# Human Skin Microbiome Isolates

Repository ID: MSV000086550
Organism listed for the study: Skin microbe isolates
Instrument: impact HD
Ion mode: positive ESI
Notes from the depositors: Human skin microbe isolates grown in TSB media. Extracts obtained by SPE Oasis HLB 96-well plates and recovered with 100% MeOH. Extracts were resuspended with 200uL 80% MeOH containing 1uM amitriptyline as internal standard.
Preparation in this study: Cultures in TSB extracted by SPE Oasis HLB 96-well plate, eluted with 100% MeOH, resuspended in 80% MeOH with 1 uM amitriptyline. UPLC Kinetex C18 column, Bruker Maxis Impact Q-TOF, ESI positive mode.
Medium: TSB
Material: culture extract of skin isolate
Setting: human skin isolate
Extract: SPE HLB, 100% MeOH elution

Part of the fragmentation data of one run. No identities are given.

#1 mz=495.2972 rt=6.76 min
VERY STRONG, over 50%: 495.296. MEDIUM, 5 to 20%: 184.870, 413.260. WEAK, up to 5%: 90.947, 343.217, 363.169, 441.209.

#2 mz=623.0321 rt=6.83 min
VERY STRONG, over 50%: 540.004, 623.031. STRONG, 20 to 50%: 393.964, 455.983, 475.990, 477.986, 558.015. MEDIUM, 5 to 20%: 289.932, 290.915, 329.949, 331.944, 351.948, 395.959, 413.972, 415.967, 541.006. WEAK, up to 5%: 352.934, 457.981.

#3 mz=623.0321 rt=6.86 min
VERY STRONG, over 50%: 540.004, 623.031. STRONG, 20 to 50%: 393.964, 415.967, 455.983, 475.989, 477.985, 558.015. MEDIUM, 5 to 20%: 287.936, 289.932, 290.915, 329.947, 331.944, 351.952, 413.972, 457.978, 541.008. WEAK, up to 5%: 269.923.

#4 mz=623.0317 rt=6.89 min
VERY STRONG, over 50%: 540.004, 623.032. STRONG, 20 to 50%: 393.964, 455.984, 475.990, 477.984, 558.016. MEDIUM, 5 to 20%: 269.925, 287.934, 289.933, 331.945, 333.942, 351.954, 373.955, 413.970, 415.967, 457.982, 541.007.

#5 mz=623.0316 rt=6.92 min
VERY STRONG, over 50%: 540.003, 623.032. STRONG, 20 to 50%: 393.963, 455.985, 475.990, 477.986, 558.015. MEDIUM, 5 to 20%: 287.936, 289.933, 331.944, 351.950, 413.971, 415.968, 457.981, 541.004. WEAK, up to 5%: 269.921, 274.922, 373.956.

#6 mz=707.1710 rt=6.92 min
VERY STRONG, over 50%: 707.172. MEDIUM, 5 to 20%: 495.263, 551.327, 607.391. WEAK, up to 5%: 175.013, 184.867, 200.939, 240.951, 242.833, 356.066, 496.270, 519.254, 552.327, 608.387, 663.457, 664.456, 705.389, 705.495.

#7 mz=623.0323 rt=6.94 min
VERY STRONG, over 50%: 540.004, 623.031. STRONG, 20 to 50%: 393.965, 475.991, 477.984, 558.014. MEDIUM, 5 to 20%: 184.871, 269.927, 289.931, 329.946, 331.944, 351.953, 353.947, 395.957, 413.970, 415.965, 455.985, 541.009.

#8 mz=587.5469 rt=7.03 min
VERY STRONG, over 50%: 587.548. STRONG, 20 to 50%: 519.259. MEDIUM, 5 to 20%: 520.261. WEAK, up to 5%: 172.959, 184.870, 185.871, 214.952, 226.861, 240.952, 254.970, 520.427, 521.268, 558.014, 585.437, 585.526.

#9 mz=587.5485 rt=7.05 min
VERY STRONG, over 50%: 587.548. STRONG, 20 to 50%: 519.259. MEDIUM, 5 to 20%: 520.260. WEAK, up to 5%: 104.965, 107.938, 172.960, 184.868, 200.934, 214.960, 266.878, 441.291, 521.273, 584.379, 584.884, 585.444.

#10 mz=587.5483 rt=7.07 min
VERY STRONG, over 50%: 587.549. STRONG, 20 to 50%: 519.260. MEDIUM, 5 to 20%: 520.257. WEAK, up to 5%: 172.961, 184.868, 475.989, 585.435, 585.492.

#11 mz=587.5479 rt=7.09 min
VERY STRONG, over 50%: 587.548. STRONG, 20 to 50%: 519.259. MEDIUM, 5 to 20%: 520.261. WEAK, up to 5%: 64.945, 104.964, 107.942, 137.032, 172.957, 184.870, 437.192, 521.261, 558.009, 585.465.

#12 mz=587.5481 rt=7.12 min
VERY STRONG, over 50%: 587.547. MEDIUM, 5 to 20%: 519.259, 520.258. WEAK, up to 5%: 104.965, 184.869, 186.977, 240.949, 521.267, 585.475, 585.525.
